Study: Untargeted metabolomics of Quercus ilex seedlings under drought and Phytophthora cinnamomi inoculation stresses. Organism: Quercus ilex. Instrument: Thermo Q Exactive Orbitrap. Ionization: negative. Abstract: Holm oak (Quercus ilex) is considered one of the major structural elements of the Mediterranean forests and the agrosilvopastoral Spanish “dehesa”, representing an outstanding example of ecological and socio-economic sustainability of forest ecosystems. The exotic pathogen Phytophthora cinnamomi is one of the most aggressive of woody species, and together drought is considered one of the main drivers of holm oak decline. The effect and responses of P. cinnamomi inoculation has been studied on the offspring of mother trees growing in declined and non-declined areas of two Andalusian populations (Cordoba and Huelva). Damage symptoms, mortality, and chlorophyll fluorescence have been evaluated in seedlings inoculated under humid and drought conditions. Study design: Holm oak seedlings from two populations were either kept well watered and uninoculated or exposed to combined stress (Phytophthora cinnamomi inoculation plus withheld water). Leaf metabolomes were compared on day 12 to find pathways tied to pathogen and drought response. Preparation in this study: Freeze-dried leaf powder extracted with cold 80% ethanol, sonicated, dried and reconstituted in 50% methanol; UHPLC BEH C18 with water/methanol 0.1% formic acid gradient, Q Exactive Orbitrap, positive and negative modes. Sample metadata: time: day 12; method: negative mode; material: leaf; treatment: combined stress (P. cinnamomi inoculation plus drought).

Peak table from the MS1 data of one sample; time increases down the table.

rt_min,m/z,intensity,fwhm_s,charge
7.76,405.2856,6.1e6,3,1
7.76,473.2730,2.9e6,3,1
7.76,144.9233,2.1e6,7,-
7.76,569.2237,1.6e6,3,1
7.77,402.2130,1.1e6,3,1
7.78,269.1758,2.2e6,3,1
7.78,607.2031,1.5e6,3,1
7.78,561.1970,8.3e5,3,1
7.78,241.1057,7.5e5,3,-
7.79,361.1866,5.5e6,3,1
7.79,173.1182,3.8e6,3,1
7.79,507.2442,1.7e6,3,1
7.79,445.2442,5.4e6,4,1
7.79,429.1739,8.3e5,3,1
7.80,115.9205,3.8e6,26,-
7.80,615.3019,9.6e5,3,1
7.80,841.4587,8.2e5,3,1
7.80,131.9442,1.3e6,31,-
7.81,659.2708,6.3e6,3,1
7.81,78.9590,2.3e6,3,-
7.81,461.2393,1.6e6,3,1
7.81,197.9631,1.0e6,37,-
7.81,537.2912,8.8e5,3,-
7.82,215.1287,1.3e6,3,1
7.82,513.2322,1.0e6,5,-
7.83,101.0243,1.1e6,165,-
7.83,549.2549,1.1e6,5,-
7.84,469.2288,1.3e6,3,1
7.84,78.9590,2.2e6,2,-
7.85,853.1598,9.7e5,3,1
7.85,739.1666,6.4e6,3,1
7.85,713.4113,7.6e5,3,1
7.86,112.9818,2.8e6,14,-
7.88,117.9286,2.5e6,2,-
7.88,113.0250,9.4e5,2,-
7.89,587.2493,1.3e6,3,1
7.89,633.2552,9.2e5,3,1
7.90,857.4537,1.2e6,3,1
7.90,473.2730,9.6e5,5,1
7.90,555.2232,1.0e6,4,1
